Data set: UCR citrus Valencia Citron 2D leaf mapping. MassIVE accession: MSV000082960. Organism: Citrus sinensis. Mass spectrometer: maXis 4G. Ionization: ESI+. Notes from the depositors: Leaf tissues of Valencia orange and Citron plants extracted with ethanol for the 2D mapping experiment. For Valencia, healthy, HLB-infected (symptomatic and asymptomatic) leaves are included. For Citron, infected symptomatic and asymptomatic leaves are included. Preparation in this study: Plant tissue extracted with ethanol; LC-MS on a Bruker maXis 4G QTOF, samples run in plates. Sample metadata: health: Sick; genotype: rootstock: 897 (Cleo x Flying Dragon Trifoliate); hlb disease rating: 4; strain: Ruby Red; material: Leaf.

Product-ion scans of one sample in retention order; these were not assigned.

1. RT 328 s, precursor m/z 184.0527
**++++ > 70 %** 161.037 179.046
**+++ 30–70 %** 170.043
**++ 10–30 %** 152.033 159.970 182.055
**+ ≤ 10 %** 97.064 113.964 128.061 129.070 130.074 133.976 164.042 167.112 172.963 173.009 180.050 184.049

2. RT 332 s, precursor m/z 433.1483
**++++ > 70 %** 403.100
**++ 10–30 %** 165.033 345.701 354.071 363.096 368.092 371.037 374.072 392.209 399.211 404.093 408.891 412.128 415.820 418.130 419.155 422.500 426.831

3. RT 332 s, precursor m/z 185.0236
**++++ > 70 %** 161.038 170.040
**+++ 30–70 %** 152.032 179.051
**++ 10–30 %** 84.959 111.032 135.943 139.045 145.999 162.001 163.046 167.090 172.966 175.034 180.026 181.094 181.116 182.047

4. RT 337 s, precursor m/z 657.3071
**++++ > 70 %** 657.308
**++ 10–30 %** 169.087 245.139 337.140 413.183 453.217 455.027
**+ ≤ 10 %** 206.118 413.147 414.187 469.018 483.933 552.577 562.773 578.403 584.605 590.001 655.091

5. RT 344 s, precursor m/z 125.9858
**++++ > 70 %** 84.959
**+++ 30–70 %** 102.971
**++ 10–30 %** 79.002 91.057

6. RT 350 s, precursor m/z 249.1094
**++++ > 70 %** 249.110
**+ ≤ 10 %** 130.051 133.972 134.043 149.019 167.061 191.151 201.948 206.133 207.051 211.015 225.052 230.933 234.050 234.124 237.957 238.065

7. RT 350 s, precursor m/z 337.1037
**++++ > 70 %** 337.103
**++ 10–30 %** 128.120 259.101 261.930 269.931 309.910 312.933 316.875
**+ ≤ 10 %** 244.956 261.032 262.875 276.921 278.855 288.883 294.931 317.182 325.077 330.940

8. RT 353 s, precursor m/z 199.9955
**++++ > 70 %** 199.997
**+++ 30–70 %** 176.978
**++ 10–30 %** 97.990 115.952 125.003 138.963 139.058 143.066 158.002 173.083 176.038 193.972 194.053 194.993 195.062 195.988 196.039
**+ ≤ 10 %** 174.970

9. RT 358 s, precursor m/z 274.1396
**++++ > 70 %** 163.038
**++ 10–30 %** 164.045 234.949 255.061 257.964
**+ ≤ 10 %** 99.981 112.989 131.001 147.042 149.004 186.066 212.937 213.062 229.082 238.044 250.082 253.053 265.080

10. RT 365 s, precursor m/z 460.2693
**++++ > 70 %** 119.084
**+++ 30–70 %** 135.080 415.216 460.262
**++ 10–30 %** 129.054 281.137 416.220
**+ ≤ 10 %** 83.038 99.040 200.932 307.085 334.090 367.401 370.881 406.927 415.451 421.804 448.021

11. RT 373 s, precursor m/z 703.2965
**++++ > 70 %** 703.299
**+++ 30–70 %** 700.360
**++ 10–30 %** 699.360
**+ ≤ 10 %** 483.171 497.180 498.186 511.194 515.187 528.170 537.300 615.249 630.228 631.232 657.238 658.263 659.258 685.296 701.358

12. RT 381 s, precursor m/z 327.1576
**++++ > 70 %** 327.162
**+++ 30–70 %** 239.071
**++ 10–30 %** 259.095 271.090 285.114 297.111
**+ ≤ 10 %** 155.057 161.058 183.077 191.828 225.099 241.053 252.921 255.066 291.069 306.941 317.027 325.229

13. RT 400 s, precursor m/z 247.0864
**++++ > 70 %** 214.048
**+++ 30–70 %** 81.070 132.049 172.035 199.045 201.028 205.041 215.068 236.072 245.116
**++ 10–30 %** 136.089 158.007 174.994 178.032 216.959 222.933 224.068 229.208

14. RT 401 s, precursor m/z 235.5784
**++++ > 70 %** 215.063
**+++ 30–70 %** 190.036 224.073
**++ 10–30 %** 81.068 119.049 128.982 141.986 157.011 166.023 181.032 185.047 202.947 203.030 204.053 206.058 210.074 215.222 216.037

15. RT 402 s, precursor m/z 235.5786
**++++ > 70 %** 215.065 224.070
**+++ 30–70 %** 181.038
**++ 10–30 %** 84.963 157.016 160.052 167.037 174.035 183.034 189.095 190.040 194.092 200.061 201.024 201.048 206.058 216.937 233.076

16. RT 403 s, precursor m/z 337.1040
**++++ > 70 %** 337.108
**+ ≤ 10 %** 84.958 95.013 136.910 216.034 224.885 249.901 259.087 292.935 299.905 302.902 303.122 304.027 314.974 325.889 330.924 334.915 335.221

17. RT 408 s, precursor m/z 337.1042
**++++ > 70 %** 337.103
**++ 10–30 %** 251.920 335.133
**+ ≤ 10 %** 120.081 124.116 229.084 239.097 250.134 293.930 295.165 297.091 299.812 305.057 312.932 313.698 313.907 330.944 332.052

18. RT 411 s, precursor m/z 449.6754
**++++ > 70 %** 449.676
**+++ 30–70 %** 84.043 130.048
**++ 10–30 %** 153.071 177.028 418.669 419.177 432.240 433.671
**+ ≤ 10 %** 143.032 174.972 243.039 243.103 254.228 296.117 312.124 445.198 447.125

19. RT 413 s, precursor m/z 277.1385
**++++ > 70 %** 277.137
**++ 10–30 %** 216.974
**+ ≤ 10 %** 81.033 107.087 121.992 149.012 156.015 156.038 191.017 198.053 213.920 234.945 252.962 253.026 257.969 259.962 274.063 274.080

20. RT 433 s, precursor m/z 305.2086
**++++ > 70 %** 305.207
**++ 10–30 %** 179.046 192.939 212.928 212.958 242.886 243.172 255.085 260.124 262.063 265.288 269.912 273.062 276.000 281.083 281.900 283.900 290.085

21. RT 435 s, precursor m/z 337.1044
**++++ > 70 %** 337.105
**++ 10–30 %** 134.997 241.064 294.917 296.917 297.854 303.905 314.923 335.226
**+ ≤ 10 %** 85.029 87.043 95.083 105.035 299.883 299.916 310.110 328.928 330.937

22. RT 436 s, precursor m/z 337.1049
**++++ > 70 %** 337.104
**++ 10–30 %** 308.913 312.925
**+ ≤ 10 %** 215.093 230.936 269.928 271.060 277.189 292.885 294.021 295.922 297.888 298.895 300.990 315.074 321.991 330.917 331.918

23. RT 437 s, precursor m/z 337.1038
**++++ > 70 %** 337.104
**++ 10–30 %** 315.380
**+ ≤ 10 %** 98.975 105.031 190.071 200.944 221.191 257.960 263.936 282.060 288.905 299.879 308.910 314.182 314.925 323.179 324.394 330.940

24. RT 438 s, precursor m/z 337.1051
**++++ > 70 %** 337.106
**+ ≤ 10 %** 127.045 134.059 147.120 168.062 195.052 229.078 232.777 242.722 272.913 297.896 305.887 308.166 308.877 312.083 317.676 322.896 323.685

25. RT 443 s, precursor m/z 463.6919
**++++ > 70 %** 463.688
**+++ 30–70 %** 84.044
**++ 10–30 %** 130.049 285.099 313.279 426.179 427.176 440.676 459.213 460.215
**+ ≤ 10 %** 110.058 168.100 230.089 239.095 245.069 376.181 447.696 449.194

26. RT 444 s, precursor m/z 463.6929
**++++ > 70 %** 130.049 463.693
**+++ 30–70 %** 84.043 335.258
**++ 10–30 %** 76.039 177.032 285.098 296.127 324.119 383.159 399.180 459.218
**+ ≤ 10 %** 319.980 347.372 397.996 399.150 447.683 460.221

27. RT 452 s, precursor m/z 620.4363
**++++ > 70 %** 620.434
**+++ 30–70 %** 233.193 277.223
**++ 10–30 %** 89.060 131.885 177.117 337.384 383.958 393.879 393.979 409.453 416.828 509.718 515.125 516.773 537.773 558.028 581.248

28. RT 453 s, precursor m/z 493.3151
**++++ > 70 %** 493.311
**++ 10–30 %** 133.088 250.108 265.209 288.882 328.840 329.011 353.320 358.375 367.861 370.799 383.174 386.823 407.868 421.182 426.161 440.050 442.706

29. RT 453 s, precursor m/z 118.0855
**++++ > 70 %** 118.085
**++ 10–30 %** 116.973
**+ ≤ 10 %** 117.958

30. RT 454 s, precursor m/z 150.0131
**++++ > 70 %** 150.013
**++ 10–30 %** 77.955 122.022 130.968 132.991 137.044 146.031
**+ ≤ 10 %** 83.017 110.011 132.003 146.008
